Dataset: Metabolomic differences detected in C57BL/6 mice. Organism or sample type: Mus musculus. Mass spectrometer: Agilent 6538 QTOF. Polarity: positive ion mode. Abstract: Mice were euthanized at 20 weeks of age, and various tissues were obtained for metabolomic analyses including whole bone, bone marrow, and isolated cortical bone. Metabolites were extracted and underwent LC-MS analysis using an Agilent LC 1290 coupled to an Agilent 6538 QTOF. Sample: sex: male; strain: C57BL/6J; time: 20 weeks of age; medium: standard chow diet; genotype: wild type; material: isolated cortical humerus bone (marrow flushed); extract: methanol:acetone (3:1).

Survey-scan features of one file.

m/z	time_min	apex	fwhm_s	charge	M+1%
426.825	3.84	3.2e3	20	-	-
178.140	3.84	3.0e3	12	-	-
158.092	3.84	3.0e3	49	-	-
664.426	3.84	2.5e3	14	-	-
256.807	3.84	2.4e3	11	-	-
764.673	3.84	2.0e3	10	-	-
858.664	3.84	2.0e3	18	-	-
746.691	3.84	1.8e3	12	-	-
806.655	3.84	1.8e3	14	-	-
916.621	3.84	1.6e3	11	-	-
864.610	3.84	1.5e3	10	-	-
958.607	3.84	1.4e3	14	-	-
1126.531	3.84	1.3e3	11	-	-
670.680	3.84	1.2e3	7	-	-
1152.531	3.84	1.2e3	10	-	-
266.068	3.86	8.5e3	33	-	-
288.150	3.86	6.2e3	11	-	-
697.292	3.86	5.4e3	10	-	-
256.812	3.86	2.1e3	8	-	-
358.834	3.86	2.0e3	11	-	-
428.817	3.86	1.8e3	15	-	-
460.770	3.86	1.8e3	19	-	-
458.771	3.86	1.8e3	18	-	-
484.777	3.86	1.7e3	11	-	-
942.625	3.86	1.6e3	12	-	-
200.064	3.86	1.6e3	7	-	-
830.655	3.86	1.6e3	8	-	-
654.699	3.86	1.5e3	11	-	-
738.663	3.86	1.4e3	7	-	-
966.627	3.86	1.3e3	14	-	-
900.642	3.86	1.3e3	19	-	-
636.409	3.89	5.7e3	10	1	42
250.862	3.89	5.4e3	23	-	-
681.323	3.89	4.8e3	11	1	45
510.784	3.89	2.4e3	19	-	-
114.088	3.89	2.3e3	22	-	-
790.674	3.89	2.1e3	10	-	-
580.767	3.89	2.0e3	15	-	-
730.717	3.89	1.9e3	14	-	-
732.720	3.89	1.9e3	19	-	-
671.292	3.89	1.8e3	7	-	-
386.839	3.89	1.7e3	14	-	-
502.751	3.89	1.6e3	8	-	-
438.850	3.89	1.5e3	34	-	-
934.681	3.89	1.4e3	15	-	-
1094.571	3.89	1.3e3	11	-	-
1026.588	3.89	1.3e3	15	-	-
652.699	3.89	1.1e3	7	-	-
264.839	3.91	7.6e3	18	-	-
318.157	3.91	5.0e3	11	2	45
442.800	3.91	3.4e3	12	-	-
666.391	3.91	3.2e3	12	2	74
444.793	3.91	2.6e3	18	-	-
400.821	3.91	2.5e3	14	-	-
645.336	3.91	2.1e3	10	-	-
620.758	3.91	2.0e3	10	-	-
910.677	3.91	1.9e3	18	-	-
882.663	3.91	1.9e3	12	-	-
774.698	3.91	1.8e3	16	-	-
926.652	3.91	1.8e3	11	-	-
716.739	3.91	1.8e3	16	-	-
856.661	3.91	1.6e3	16	1	66
788.680	3.91	1.6e3	15	-	-
486.778	3.91	1.6e3	12	-	-
940.635	3.91	1.5e3	18	-	-
512.782	3.91	1.4e3	16	-	-
978.665	3.91	1.2e3	11	-	-
924.649	3.91	1.2e3	15	-	-
956.608	3.91	1.1e3	10	-	-
234.891	3.93	6.5e3	20	-	-
111.088	3.93	4.6e3	74	-	-
384.837	3.93	3.3e3	8	-	-
694.934	3.93	2.8e3	10	-	-
352.890	3.93	2.4e3	20	-	-
884.670	3.93	2.3e3	12	-	-
578.774	3.93	2.3e3	11	-	-
714.748	3.93	2.3e3	20	-	-
536.785	3.93	2.1e3	25	-	-
638.727	3.93	2.0e3	14	-	-
400.814	3.93	2.0e3	12	-	-
494.814	3.93	1.9e3	8	-	-
784.730	3.93	1.8e3	14	-	-
662.733	3.93	1.8e3	18	-	-
968.628	3.93	1.7e3	15	-	-
664.731	3.93	1.6e3	19	-	-
994.634	3.93	1.4e3	18	-	-
314.187	3.93	1.4e3	7	-	-
894.704	3.93	1.3e3	10	-	-
610.850	3.95	6.4e3	16	2	42
642.362	3.95	5.0e3	14	-	-
619.900	3.95	4.9e3	14	-	-
164.139	3.95	4.8e3	76	-	-
653.321	3.95	4.6e3	8	1	43
452.824	3.95	3.4e3	30	-	-
659.335	3.95	2.8e3	7	-	-
410.847	3.95	2.6e3	26	-	-
468.800	3.95	2.4e3	29	-	-
403.108	3.95	2.0e3	11	-	-
604.771	3.95	2.0e3	18	-	-
420.882	3.95	2.0e3	23	-	-
